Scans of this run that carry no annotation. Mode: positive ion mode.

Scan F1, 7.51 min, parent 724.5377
strong (>30%): 277.2149 365.1324 412.3012
medium (5-30%): 130.0507 148.0611 189.1164 241.1929 278.1589 278.2180 279.2259 295.1884 295.2258 296.2335 361.2759 366.1163 383.2532 413.2859 706.5121

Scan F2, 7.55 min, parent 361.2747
strong (>30%): 105.0373 123.0444 163.0750 359.2574 361.2704
medium (5-30%): 95.0860 106.0395 107.0220 107.0367 107.0837 111.0426 149.1426 162.8776 163.0107 163.0479 293.2951 297.2769 359.3493

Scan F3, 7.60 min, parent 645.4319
strong (>30%): 221.1170 237.1056 247.1269 349.1970 645.4351
medium (5-30%): 250.1170 251.1299 263.1248 277.2123 295.2296 317.1989 319.2277 333.2010 335.2161 337.1050 351.2165 629.4617 643.4182

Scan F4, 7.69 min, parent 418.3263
strong (>30%): 418.3232
medium (5-30%): 120.0806 125.0630
weak (<5%): 125.0482 140.1189 154.1158 173.0109 180.0933 180.1112 191.1571 208.1354 223.1466 279.2279 301.2178 399.3145 401.3430 416.2911 416.3333

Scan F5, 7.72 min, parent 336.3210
strong (>30%): 336.3229
medium (5-30%): 156.1353 184.1642 189.1665 263.2384
weak (<5%): 98.0606 121.0978 125.1357 133.1010 141.0929 153.1281 171.1551 190.0414 198.1807 212.1993 261.2324 277.2151 319.2195

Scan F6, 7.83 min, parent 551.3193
strong (>30%): 549.3752 551.3185
medium (5-30%): 161.0540 202.0589 211.0862 449.2461 451.2561
weak (<5%): 91.0551 245.2212 421.1816 438.3040 486.3560 531.4059

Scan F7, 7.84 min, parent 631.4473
strong (>30%): 247.1297 629.4450 631.4506
medium (5-30%): 209.1161 221.1140 235.1261 243.1640 265.1311 277.2154 319.2209 333.1711 333.2101 335.2346 336.2175 337.1045 337.2420 613.5104 628.4250

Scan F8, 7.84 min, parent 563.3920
strong (>30%): 207.1364 267.1610 283.2581 561.4298 563.3953
medium (5-30%): 97.1030 113.0959 207.0946 233.1499 249.1470 251.1234 265.2483 266.1310 298.1376 315.2406 326.1940 448.3220 561.4898

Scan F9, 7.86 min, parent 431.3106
strong (>30%): 431.3062
medium (5-30%): 122.0947 129.0183 163.1529 166.1254 202.1734 236.2039 297.2638 317.2155 318.2046 362.0303 365.3193 390.2461 393.3489 410.4150 413.3734 429.3047 429.3446

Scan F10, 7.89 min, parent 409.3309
strong (>30%): 145.1111 205.2070 392.3503 407.3097
medium (5-30%): 109.0974 119.0484 130.0526 132.0915 151.0602 155.0839 165.0990 169.1443 174.1479 181.0876 219.2122 277.2164 407.2206 407.2534

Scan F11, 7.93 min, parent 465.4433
strong (>30%): 184.1677 201.1965 350.3379 367.3655 368.3662
medium (5-30%): 166.1240 168.1360 186.1477 187.1440 189.1528 207.0999 277.1925 279.2100 279.2319 294.2740 367.3220 449.3931 463.3990

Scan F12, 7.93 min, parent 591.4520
strong (>30%): 277.2148 279.2325 291.1967 295.2233 589.4122 589.4540
medium (5-30%): 195.1473 203.1315 211.1359 241.1419 275.2023 278.2100 293.2097 295.1808 296.2338 576.4706 588.4210 591.4480

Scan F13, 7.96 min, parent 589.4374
strong (>30%): 257.0274 277.2137 499.2784 587.4194 589.4445
medium (5-30%): 113.0949 209.1613 235.1671 275.0456 279.2012 279.2270 291.1709 295.2222 306.2110 309.1339 335.2222 500.2594 587.3736

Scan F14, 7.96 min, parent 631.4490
strong (>30%): 221.1123 247.1307 263.1275 265.1404 334.2126 335.2156 629.4409 631.4442
medium (5-30%): 175.1067 207.0981 222.1134 235.1267 251.1180 319.2153 333.2050 336.2227 531.3546 532.3591

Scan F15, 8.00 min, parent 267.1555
strong (>30%): 267.1548
medium (5-30%): 136.0567 141.0811 209.0826 231.0987 247.2138 248.2414 249.1161 265.2536
weak (<5%): 108.1264

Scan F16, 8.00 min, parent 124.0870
strong (>30%): 124.0846
medium (5-30%): 123.0773 123.1006 123.1176 124.0417

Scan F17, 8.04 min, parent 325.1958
strong (>30%): 325.1978
medium (5-30%): 185.1569 323.1826 323.3008
weak (<5%): 91.0513 100.0647 124.1080 127.1525 136.9892 143.1060 155.1091 170.1467 207.1788 247.2347 254.2570 277.2032 283.2060 291.1971

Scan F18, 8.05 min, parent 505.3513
strong (>30%): 505.3508
medium (5-30%): 97.1004 100.0751 139.0379 159.1015 160.1182 179.1539 222.1748 249.1832 266.2406 269.1403 277.2169 337.2602 361.2682 362.2645 362.3003 486.7296 503.3338

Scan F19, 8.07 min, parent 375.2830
strong (>30%): 375.2809
medium (5-30%): 123.1148 163.0967 212.1553 232.1709 275.1801 289.0083 295.8545 334.2994 373.2780
weak (<5%): 96.0883 165.1259 287.0295 295.7504 296.3300 303.1841 345.1781

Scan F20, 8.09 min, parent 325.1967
strong (>30%): 325.1925
medium (5-30%): 98.0666 111.1175 175.1511 224.1210 241.1956 283.2602
weak (<5%): 91.0548 157.0959 163.1134 171.1157 171.1445 198.1719 265.2509 266.2374 277.2143 279.2357 323.2574

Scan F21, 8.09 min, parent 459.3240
strong (>30%): 459.3248
medium (5-30%): 119.0863 123.0945 153.0938 178.1189 195.1575 225.1490 242.2023 297.1962 297.2415 303.2293 393.3531 421.3245 442.2517 457.2675 457.2903 457.3436 457.3721

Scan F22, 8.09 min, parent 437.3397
strong (>30%): 437.3402
medium (5-30%): 99.0573 101.0697 174.1492 180.1832 184.1762 187.1504 192.1862 204.1603 215.1401 239.2396 245.1157 249.1856 279.2459 280.2427 297.2074 350.3479 351.2191

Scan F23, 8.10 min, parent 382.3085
strong (>30%): 345.1635 382.3033
medium (5-30%): 97.0945 130.0508 148.0489 155.1141 191.0846 208.0806 241.2006 256.1225 263.0784 269.2318 284.0570 292.2701 331.7810 338.3185 380.2344 380.3133

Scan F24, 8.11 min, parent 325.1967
strong (>30%): 325.1989
medium (5-30%): 114.0895 153.1628 247.2416
weak (<5%): 99.0955 135.1052 165.1440 168.1396 175.1102 212.1934 225.1890 229.1646 256.2515 265.2473 277.2212 283.2555 291.1909 323.3246

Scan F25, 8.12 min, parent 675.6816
strong (>30%): 338.3396
medium (5-30%): 117.0868 159.1319 173.1155 175.1262 193.1554 209.1151 223.1253 233.1685 337.1085 339.3394 340.3437 673.4622
weak (<5%): 261.1487 347.1706 395.3313 545.3809

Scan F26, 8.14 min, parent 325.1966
strong (>30%): 325.1969
medium (5-30%): 96.0482 153.1640 213.1783 221.1136 249.2248 265.2554 266.2372 267.2620 269.1320 279.1880 283.2592 285.2484 285.2709 286.2600 286.2783 323.1836
weak (<5%): 104.0845

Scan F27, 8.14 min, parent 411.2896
strong (>30%): 411.2858
medium (5-30%): 99.0527 102.0561 109.0511 130.0501 174.1518 175.1420 176.1262 229.1837 261.2185 293.1839 325.2770 347.2713 369.2366 376.2575 393.3103 409.2810 409.3464

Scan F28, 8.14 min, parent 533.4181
strong (>30%): 121.0788 139.1147 161.0581 166.0753 195.1357 212.0801 222.0838 223.1451 225.1598 242.2007 249.0989 251.1435 260.1291 296.2338 313.2419 319.2689 325.1976 531.3932

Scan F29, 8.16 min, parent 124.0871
strong (>30%): 124.0877
medium (5-30%): 124.1356

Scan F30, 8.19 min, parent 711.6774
strong (>30%): 326.3392 386.3405
medium (5-30%): 256.2656 327.3419 387.3463
weak (<5%): 256.2439

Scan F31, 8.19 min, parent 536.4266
strong (>30%): 95.0871 224.2018 242.2128 278.2262 279.2344 282.2820 333.2813 534.3862
medium (5-30%): 165.1237 170.1162 179.1495 209.1084 209.1562 241.2259 259.2242 277.1818 533.3716 534.3278

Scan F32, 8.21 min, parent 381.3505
strong (>30%): 98.9853 112.0844 116.9794 118.0699 135.0816 187.1319 203.1624 226.2118 254.2451 261.2635 263.0991 265.2621 275.1840 306.2213 361.2928 361.3454 364.2419 379.3176

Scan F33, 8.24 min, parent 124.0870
strong (>30%): 124.0890
medium (5-30%): 124.0370

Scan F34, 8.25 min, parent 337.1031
strong (>30%): 337.1004
medium (5-30%): 95.0923 97.1018 135.1133 177.1459 240.1635
weak (<5%): 111.0412 111.0801 133.0912 146.1109 154.1208 184.1703 198.1842 225.0448 254.2527 263.2107 321.1697 335.2333

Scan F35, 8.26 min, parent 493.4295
strong (>30%): 229.1878 493.4319
medium (5-30%): 212.1671 230.1929 491.3716
weak (<5%): 86.0890 184.1546 198.1640 201.2007 211.1812 219.2013 230.1711 240.1540 318.2575 323.2609 476.4282 491.2938 491.3283

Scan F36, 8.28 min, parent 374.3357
strong (>30%): 374.3381
weak (<5%): 97.0501 115.0607 131.0831 145.1228 149.0532 173.1277 234.2774 241.0493 262.2227 305.2763 307.3108 355.3201 372.2463

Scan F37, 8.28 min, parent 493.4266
strong (>30%): 212.1654 229.1586 229.1877 475.3761 491.3496
medium (5-30%): 107.0824 165.0930 175.1259 180.1023 197.1759 235.0943 266.0059 277.1866 367.3591 375.2639 432.2733 460.3845 491.4263

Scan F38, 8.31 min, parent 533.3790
strong (>30%): 533.3785
medium (5-30%): 224.1984 242.2118 279.2326 531.3569
weak (<5%): 79.0545 170.1208 195.0988 206.1909 226.1537 243.2266 251.1884 277.2173 285.2383 295.2305 296.2389 531.3853 531.4265

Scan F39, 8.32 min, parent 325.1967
strong (>30%): 325.1985
medium (5-30%): 99.0698 111.1190 128.1528 143.1030 167.1400 256.2269 256.2643 267.0222 285.2957 308.2989 311.3016 323.3003
weak (<5%): 156.1363 199.1544 284.2816 309.1922 323.1522

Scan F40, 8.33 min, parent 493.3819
strong (>30%): 491.3756 493.3881
medium (5-30%): 96.0434 107.0780 109.0907 133.1028 149.1365 165.1197 212.0879 213.1463 267.2534 299.3078 348.1976 350.2953 350.3460 475.3904 490.3772 491.3513

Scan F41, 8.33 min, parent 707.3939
strong (>30%): 175.1336 277.2164 352.3554 353.3602 412.3127 707.3934
medium (5-30%): 101.0977 117.0905 233.1735 279.2327 281.0916 291.2285 396.3434 425.2581 704.4645 704.5372 705.4767 705.5435

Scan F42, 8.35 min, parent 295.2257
strong (>30%): 105.0370 109.1114 145.1071 161.1364 179.1446 277.2042 278.2076 293.2166
medium (5-30%): 95.0754 97.0627 164.1012 173.0988 173.1263 183.1352 231.2142 251.2204 259.1955 275.1553

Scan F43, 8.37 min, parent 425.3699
strong (>30%): 95.0807 97.0552 121.1026 135.1118 161.1238 175.1323 177.1642 178.1219 180.9814 205.1859 215.1742 219.1716 243.2160 327.2591 423.2332 423.3325 423.3664
medium (5-30%): 367.1866

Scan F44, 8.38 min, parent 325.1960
strong (>30%): 325.1997
medium (5-30%): 99.1144 219.2170 281.2407
weak (<5%): 85.0685 131.0895 163.1192 170.1514 207.0683 209.1693 227.2066 232.1310 241.2081 256.2435 269.1459 269.2675 289.1663 309.2010

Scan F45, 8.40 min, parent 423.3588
strong (>30%): 180.9866 189.1596 191.1810 193.1496 219.1786 271.2313 285.2166 327.2233 327.2620 328.2577 423.3568
medium (5-30%): 123.1189 165.1289 166.0825 206.1573 217.1542 231.1703 293.1044

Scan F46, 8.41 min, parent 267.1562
strong (>30%): 267.1484
medium (5-30%): 266.1512

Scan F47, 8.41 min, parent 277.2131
strong (>30%): 277.2117
medium (5-30%): 107.0868 119.0783 135.1084 145.0945 147.1136 148.1167 151.1119 156.0741 169.0758 175.1305 189.1250 189.1579 199.1309 203.1290 205.1607 236.1127 259.2107

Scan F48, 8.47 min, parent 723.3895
strong (>30%): 723.3900
medium (5-30%): 499.1396 611.2729 667.3181 721.4260
weak (<5%): 159.0806 159.1132 162.1373 439.2377 442.3135 466.1909 521.2430 521.2691 555.2097 612.2772 720.4532 720.5728 721.3714

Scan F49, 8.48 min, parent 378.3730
strong (>30%): 378.3728
medium (5-30%): 95.0491 148.1181 172.1687 184.1535 184.1776 193.1798 195.1145 198.1448 223.1667 273.2549 282.2453 295.2699 310.1764 341.2099 352.3059 376.2899 376.3146

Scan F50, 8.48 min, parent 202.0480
strong (>30%): 87.0321

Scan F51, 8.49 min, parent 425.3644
strong (>30%): 83.0876 106.0742 125.0716 125.0971 161.1284 171.1170 175.1474 180.9469 180.9894 217.1596 311.1258 317.2634 349.1699 407.2462 407.3414 408.3561 423.2521 423.3280

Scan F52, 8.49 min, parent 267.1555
strong (>30%): 267.1524
medium (5-30%): 95.0440 121.1066 146.0686 175.1119 223.1042 249.1226 249.1492 251.2004 265.2581
weak (<5%): 265.1122

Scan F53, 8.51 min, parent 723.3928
strong (>30%): 339.2927 447.3246 667.3012 720.4568 721.4431 723.3976
medium (5-30%): 133.1034 203.1161 215.1087 275.1709 311.2028 347.2346 426.9686 444.2757 450.3325 465.2006 555.2072 594.3312

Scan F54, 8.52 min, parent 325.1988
strong (>30%): 325.1972
medium (5-30%): 155.0723 193.1546 223.1416 281.1448
weak (<5%): 113.0626 115.0806 207.1725 238.7446 239.2299 256.2604 257.2598 259.1568 306.2628 323.2517

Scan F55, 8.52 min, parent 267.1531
strong (>30%): 267.1564
medium (5-30%): 129.0536 171.0779 207.0994 240.1630 248.1638

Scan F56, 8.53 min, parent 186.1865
strong (>30%): 186.1838
medium (5-30%): 116.1132

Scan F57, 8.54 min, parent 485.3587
strong (>30%): 485.3579
medium (5-30%): 137.0920 149.1227 153.1358 160.1290 166.0855 175.1323 199.1461 213.1425 213.1625 215.1190 224.1732 229.1396 242.2088 328.2336 446.2980 451.3337 483.3912

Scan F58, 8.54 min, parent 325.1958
strong (>30%): 325.1953
medium (5-30%): 187.1392 256.2520 257.2832 307.1874 323.2894
weak (<5%): 156.0525 189.1089 269.1427 284.2543 291.1964 303.2842 323.1587

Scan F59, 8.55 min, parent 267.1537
strong (>30%): 267.1529
medium (5-30%): 100.0901 132.0883 143.1080 188.9097 209.0995 223.1831 251.2443 265.1413
weak (<5%): 90.9484

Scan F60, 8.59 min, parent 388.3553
strong (>30%): 388.3495
medium (5-30%): 98.0637 105.0685 111.1188 122.0940 148.0591 220.0932 232.2127 284.2949 386.2823 386.3170
weak (<5%): 102.0573 149.0271 195.1198 222.9486 229.1814 248.1884 368.3045

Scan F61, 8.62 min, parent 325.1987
strong (>30%): 325.2012
medium (5-30%): 107.0724 123.0954 269.1380 323.2738 323.3032
weak (<5%): 94.0657 169.1530 185.0680 219.1277 277.2168 279.8664 288.9330 289.1599 290.1991 307.2662 323.1498 323.2102

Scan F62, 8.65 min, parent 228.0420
strong (>30%): 228.0450
medium (5-30%): 109.0977 113.0266 127.1085 131.0908 149.0668 152.1188 169.1191 171.0775 187.0530 191.1259 209.1296 210.1583

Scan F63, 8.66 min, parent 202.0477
strong (>30%): 202.0482
medium (5-30%): 96.0302

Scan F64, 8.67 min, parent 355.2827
strong (>30%): 284.2934
medium (5-30%): 102.0547 285.2512 285.2858 285.3021 286.3143 353.3647
weak (<5%): 88.1114 111.0827 148.0622 222.0518 228.2376 338.3359

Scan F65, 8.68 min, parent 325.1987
strong (>30%): 325.1954
medium (5-30%): 137.0895 158.1123 269.1354
weak (<5%): 93.0728 99.0377 115.9285 219.1006 224.0663 231.1704 235.1428 248.1253 270.2841 286.7785 289.1717 305.1486

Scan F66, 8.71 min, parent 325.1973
strong (>30%): 325.1975
medium (5-30%): 141.1244 267.2249 305.2565
weak (<5%): 113.0998 137.1361 185.1526 186.1897 193.1647 207.1544 225.1811 256.2686 279.2320 280.0395 323.1977 323.2510 323.2904

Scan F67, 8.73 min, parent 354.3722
strong (>30%): 354.3671
medium (5-30%): 284.2905
weak (<5%): 97.1001 118.0674 198.1167 213.1676 222.0323 223.0372 230.1434 240.2630 241.2389 284.2093 285.2898 334.2490 338.3211 352.2751 352.3418 352.3676

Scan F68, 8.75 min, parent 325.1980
strong (>30%): 325.1947
medium (5-30%): 183.1996 224.2243 256.2588 306.2969 323.2841
weak (<5%): 107.0831 130.0607 142.1612 145.0954 175.1150 182.1864 256.2274 268.7040 269.1449 277.2253 309.2134 323.2227

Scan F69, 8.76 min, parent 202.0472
strong (>30%): 202.0477
medium (5-30%): 165.1287 184.1655

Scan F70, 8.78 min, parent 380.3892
strong (>30%): 380.3879
medium (5-30%): 155.0755 165.1652 240.1130 280.2112 296.2345 324.3336 336.2856 343.2672 363.3031 378.3606
weak (<5%): 184.1693 200.8467 363.2368

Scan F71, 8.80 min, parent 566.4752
strong (>30%): 152.1068 226.1815 284.2133 285.2328 302.2214 566.4777
medium (5-30%): 159.1280 186.1615 226.1537 261.2207 264.2791 285.1970 303.2367 323.2924 324.2960 548.5296 563.4189 563.4506

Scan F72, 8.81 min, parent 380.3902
strong (>30%): 380.3908
medium (5-30%): 93.0715 119.0906 141.0923 152.8601 193.1614 270.1265 271.1741 307.2328 378.2660 378.2978
weak (<5%): 364.2863

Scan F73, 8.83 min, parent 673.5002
strong (>30%): 673.4999
medium (5-30%): 117.0940 171.0720 189.0980 194.1103 229.1942 262.2057 278.1767 293.1028 333.2180 335.2090 375.2152 391.2081 394.2446 423.2807 495.4112 550.4122 671.4892

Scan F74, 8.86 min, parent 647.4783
strong (>30%): 647.4871
medium (5-30%): 163.1552 213.0964 222.1138 229.1477 262.2032 278.2292 279.2155 309.2350 321.2169 335.2259 337.1002 339.2899 364.3090 366.3322 629.4813 631.5031 645.4756

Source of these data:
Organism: Homo sapiens
Acquired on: maXis
Run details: method: reverse phase C18, positive ESI, maXis II; clinical group: deceased; extract: 80% methanol; material: skin swab; treatment: decomposition of donor body outdoors
Project: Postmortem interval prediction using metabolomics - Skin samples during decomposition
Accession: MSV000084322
